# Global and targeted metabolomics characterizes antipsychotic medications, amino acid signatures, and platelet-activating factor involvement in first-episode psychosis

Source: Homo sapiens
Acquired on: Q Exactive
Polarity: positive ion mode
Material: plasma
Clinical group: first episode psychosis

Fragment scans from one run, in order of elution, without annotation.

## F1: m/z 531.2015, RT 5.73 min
dominant, 30-100%: [531.2023]
intermediate, 5-30%: [62.9820 91.9225 103.0391 383.3221 473.1955 509.6190]

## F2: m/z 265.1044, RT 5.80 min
dominant, 30-100%: [265.1045]
intermediate, 5-30%: [56.9651]
minor, 0-5%: [55.9346 65.4230 85.6230 141.5589 157.5051 224.4367 238.4892 261.6629]

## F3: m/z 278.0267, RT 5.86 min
dominant, 30-100%: [56.9651 231.9951 250.0063]
intermediate, 5-30%: [86.0966 236.0712]

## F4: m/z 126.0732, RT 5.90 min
dominant, 30-100%: [56.9650 84.9596 93.0366]
intermediate, 5-30%: [71.9519 75.0261 102.9702 120.9810]
minor, 0-5%: [79.0210]

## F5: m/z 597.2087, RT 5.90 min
dominant, 30-100%: [597.2095]
intermediate, 5-30%: [55.0566 62.9819 91.9241 98.9509 103.9841 118.9717 173.8304 219.9832 525.9217]

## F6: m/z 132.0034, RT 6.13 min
dominant, 30-100%: [55.9347 56.9651 72.9372 90.9476 97.0076 99.0032 122.0191]
intermediate, 5-30%: [53.0025 57.9351 59.9306 86.0963 93.0368]

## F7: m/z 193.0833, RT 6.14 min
dominant, 30-100%: [50.0156 51.0233 55.0546 56.9651 67.0544 70.0651 77.9017 81.0702 91.0546 101.9525 107.0495 116.8740 135.0440 193.0833]

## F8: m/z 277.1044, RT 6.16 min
dominant, 30-100%: [56.9651 231.9942 277.1046]
intermediate, 5-30%: [236.0711 250.0054]
minor, 0-5%: [73.9915 79.9093 230.1321 233.1226 268.1551]

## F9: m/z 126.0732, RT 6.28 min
dominant, 30-100%: [56.9650 84.9596 93.0366]
intermediate, 5-30%: [71.9520 75.0261 102.9701 120.9807]

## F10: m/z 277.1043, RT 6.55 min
dominant, 30-100%: [56.9651 231.9953 236.0712 250.0067 277.1033]
intermediate, 5-30%: [73.9917 207.2046 213.9847 225.9148 255.0114 270.9083]

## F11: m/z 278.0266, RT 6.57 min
dominant, 30-100%: [56.9650 231.9941 250.0060]
minor, 0-5%: [73.9916 91.9270 93.8603 149.0235 169.8768 266.9341]

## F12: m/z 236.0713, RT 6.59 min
dominant, 30-100%: [56.9650]
intermediate, 5-30%: [55.0806 60.0601 73.9913 112.9654 162.1582 231.9946]

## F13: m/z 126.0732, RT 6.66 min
dominant, 30-100%: [56.9651 84.9596 93.0366]
intermediate, 5-30%: [71.9519 75.0260 79.0209 102.9700 120.9811]

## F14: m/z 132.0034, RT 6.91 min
dominant, 30-100%: [55.9347 57.9352 59.9305 72.9372 86.0964 90.9477 97.0075 99.0032 122.0191]
intermediate, 5-30%: [53.0026 71.9295 88.0213 90.9032 116.9718 118.9671]

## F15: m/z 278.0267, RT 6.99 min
dominant, 30-100%: [56.9650 231.9952 250.0060]
intermediate, 5-30%: [73.9912 236.0717]
minor, 0-5%: [70.1015 255.0115]

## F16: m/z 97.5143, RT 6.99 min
dominant, 30-100%: [56.9651]
intermediate, 5-30%: [55.9347 72.9370]
minor, 0-5%: [90.9476]

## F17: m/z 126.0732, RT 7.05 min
dominant, 30-100%: [56.9651 84.9596]
intermediate, 5-30%: [71.9518 93.0366 102.9702 120.9810]

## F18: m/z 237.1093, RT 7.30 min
dominant, 30-100%: [56.9650 237.1100]
intermediate, 5-30%: [73.9915 231.9941]
minor, 0-5%: [62.9782 80.9631 85.0482 96.8961]

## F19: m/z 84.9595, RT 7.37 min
dominant, 30-100%: [56.9650]
intermediate, 5-30%: [53.0026 71.9521 84.9595]
minor, 0-5%: [50.9505]

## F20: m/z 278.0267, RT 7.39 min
dominant, 30-100%: [56.9651 231.9949 250.0055]
minor, 0-5%: [57.0700 60.0735]

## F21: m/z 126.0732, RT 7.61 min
dominant, 30-100%: [56.9651 84.9596]
intermediate, 5-30%: [71.9518 93.0367 102.9701 120.9807]

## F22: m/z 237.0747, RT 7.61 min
dominant, 30-100%: [56.9651]
intermediate, 5-30%: [107.0116 119.0776 133.1194 231.9951]

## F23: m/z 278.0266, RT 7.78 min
dominant, 30-100%: [56.9650 231.9956 250.0062]
intermediate, 5-30%: [89.9006 127.0240 236.0727]

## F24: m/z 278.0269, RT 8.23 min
dominant, 30-100%: [56.9651 231.9950 250.0058]
minor, 0-5%: [60.8917 196.9265 226.9050]

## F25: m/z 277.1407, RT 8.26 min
dominant, 30-100%: [56.9651 231.9948 250.0059]
intermediate, 5-30%: [277.1401]
minor, 0-5%: [50.0489 90.9143 217.2728]

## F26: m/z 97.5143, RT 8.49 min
dominant, 30-100%: [56.9650]
intermediate, 5-30%: [55.9347 72.9371]
minor, 0-5%: [90.9478]

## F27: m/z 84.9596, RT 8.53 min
dominant, 30-100%: [56.9650]
intermediate, 5-30%: [50.5337 62.0486 84.9596]

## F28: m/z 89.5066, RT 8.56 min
dominant, 30-100%: [55.9347 56.9651 57.9349 72.9372]
intermediate, 5-30%: [63.9955]

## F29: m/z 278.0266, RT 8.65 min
dominant, 30-100%: [56.9651 231.9957 250.0057]
intermediate, 5-30%: [236.0704]
minor, 0-5%: [73.9912 91.9200 101.9318 165.9256]

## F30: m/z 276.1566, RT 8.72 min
dominant, 30-100%: [276.1567]
intermediate, 5-30%: [56.9649 135.8725 236.0706]

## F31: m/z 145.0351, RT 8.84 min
dominant, 30-100%: [62.9292 97.0075 121.9662 122.0193]
intermediate, 5-30%: [56.9651 57.9350 59.9305 84.9597]
minor, 0-5%: [53.0028 60.0445 78.9971 91.0542 94.1022 102.9705]

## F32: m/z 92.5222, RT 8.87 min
dominant, 30-100%: [59.9305]
intermediate, 5-30%: [52.0185 60.9580 61.9279 62.9290 63.9279]

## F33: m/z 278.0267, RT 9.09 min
dominant, 30-100%: [56.9651 231.9953 250.0060]
intermediate, 5-30%: [255.0093]
minor, 0-5%: [63.0689 81.0633 223.2164 233.8622]

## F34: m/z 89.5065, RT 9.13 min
dominant, 30-100%: [55.9347 56.9651 57.9351 72.9371]
intermediate, 5-30%: [54.9377]

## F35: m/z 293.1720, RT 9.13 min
dominant, 30-100%: [293.1711]
intermediate, 5-30%: [54.9379 55.9346 56.9650 73.9124 189.0898 189.8558 205.1567 252.9737]
minor, 0-5%: [56.0801]

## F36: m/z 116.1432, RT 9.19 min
dominant, 30-100%: [57.9351 74.9375]
intermediate, 5-30%: [56.9650 70.0653 92.9480 110.9588 116.1433]
minor, 0-5%: [53.0025 55.0546 80.0576]

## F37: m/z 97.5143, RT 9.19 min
dominant, 30-100%: [56.9650]
intermediate, 5-30%: [55.9347 72.9371 90.9478]
minor, 0-5%: [91.9237]

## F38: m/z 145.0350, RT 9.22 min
dominant, 30-100%: [62.9292 97.0075 121.9662 122.0191]
intermediate, 5-30%: [56.9650 57.9351 59.9305 84.9598 88.0757]
minor, 0-5%: [57.0703 61.9280 93.9557 116.9720]

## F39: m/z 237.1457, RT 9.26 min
dominant, 30-100%: [56.9651 237.1461]
intermediate, 5-30%: [55.9348 73.9915 201.0450 231.9944]
minor, 0-5%: [88.1253]

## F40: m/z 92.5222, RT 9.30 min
dominant, 30-100%: [59.9305]
intermediate, 5-30%: [52.0186 61.9281]
minor, 0-5%: [53.0713 63.9279]

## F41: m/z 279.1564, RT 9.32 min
dominant, 30-100%: [56.9651 250.0054 279.1573]
intermediate, 5-30%: [71.9637 95.0869 188.7794 231.9940]

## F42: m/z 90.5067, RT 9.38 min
dominant, 30-100%: [55.9346 56.9650 57.9351]
intermediate, 5-30%: [59.9305 72.9371 75.0025]
minor, 0-5%: [63.9202 73.0408 83.8935]

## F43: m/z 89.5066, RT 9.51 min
dominant, 30-100%: [55.9346 56.9651 57.9351 72.9371]
intermediate, 5-30%: [71.9403]
minor, 0-5%: [54.9377]

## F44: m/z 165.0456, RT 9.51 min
dominant, 30-100%: [57.9350 115.9641]
intermediate, 5-30%: [50.0155 51.9403 55.0546 55.9347 56.9542 56.9651 72.9371 74.9372 79.9510 83.9298 116.9722 119.9509 142.9671]

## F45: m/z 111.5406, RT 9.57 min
dominant, 30-100%: [57.9351 59.9305]
intermediate, 5-30%: [74.9376 77.9283 81.9529]

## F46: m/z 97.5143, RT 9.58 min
dominant, 30-100%: [56.9651]
intermediate, 5-30%: [55.9348 72.9373]
minor, 0-5%: [90.9476]

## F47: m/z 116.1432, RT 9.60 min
dominant, 30-100%: [57.9351 74.9376 92.9481]
intermediate, 5-30%: [70.0653 110.9588 116.1432]
minor, 0-5%: [53.0025 55.0547 56.9650 80.0577 88.0757]

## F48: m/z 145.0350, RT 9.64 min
dominant, 30-100%: [62.9293 97.0076 121.9660 122.0194]
intermediate, 5-30%: [56.9651 57.9351 59.9305 61.9280 84.9597]
minor, 0-5%: [60.0446 63.9279 78.9971 88.0751 102.9702 116.9716 118.9672 130.8969]

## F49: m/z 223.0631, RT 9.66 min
dominant, 30-100%: [51.9404 62.9899 79.0211 91.0574 132.9585 200.9727]
intermediate, 5-30%: [56.9651 67.9350 68.9427 81.0004 93.0360 114.9484 155.9739 169.0350 223.0632]

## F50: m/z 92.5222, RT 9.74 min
dominant, 30-100%: [59.9305]
intermediate, 5-30%: [52.0186 60.9580 61.9280 62.9290]
minor, 0-5%: [58.9276 74.9239]

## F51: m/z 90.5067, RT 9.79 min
dominant, 30-100%: [56.9651 57.9351 59.9305]
intermediate, 5-30%: [55.9347 72.9372]
minor, 0-5%: [77.0255]

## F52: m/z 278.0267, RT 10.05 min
dominant, 30-100%: [56.9651 231.9947 250.0054]
intermediate, 5-30%: [69.9377 73.9912]
minor, 0-5%: [68.0095 132.8910]

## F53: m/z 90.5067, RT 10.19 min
dominant, 30-100%: [56.9651 57.9351]
intermediate, 5-30%: [55.9347 59.9305 72.9373]

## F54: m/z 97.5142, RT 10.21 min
dominant, 30-100%: [56.9650]
intermediate, 5-30%: [55.9347 72.9372]
minor, 0-5%: [54.9378 90.9474]

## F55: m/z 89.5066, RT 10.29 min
dominant, 30-100%: [55.9347 56.9650 57.9351]
intermediate, 5-30%: [54.9377 71.9401 72.9372]
minor, 0-5%: [63.0931]

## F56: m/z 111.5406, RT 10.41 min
dominant, 30-100%: [57.9351 59.9305]
minor, 0-5%: [50.9161 88.3472]

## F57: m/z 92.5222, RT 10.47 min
dominant, 30-100%: [59.9305]
intermediate, 5-30%: [52.0187 61.9281 62.9294]
minor, 0-5%: [63.9278]

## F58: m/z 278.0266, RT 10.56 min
dominant, 30-100%: [56.9651 231.9957 250.0059]
intermediate, 5-30%: [73.9912 236.0724]
minor, 0-5%: [149.0231 223.2601]

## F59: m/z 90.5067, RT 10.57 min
dominant, 30-100%: [56.9651 57.9351 59.9305]
intermediate, 5-30%: [55.9347 72.9371]

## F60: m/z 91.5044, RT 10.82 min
dominant, 30-100%: [57.9350 59.9305]
intermediate, 5-30%: [56.9650]
minor, 0-5%: [52.0185]
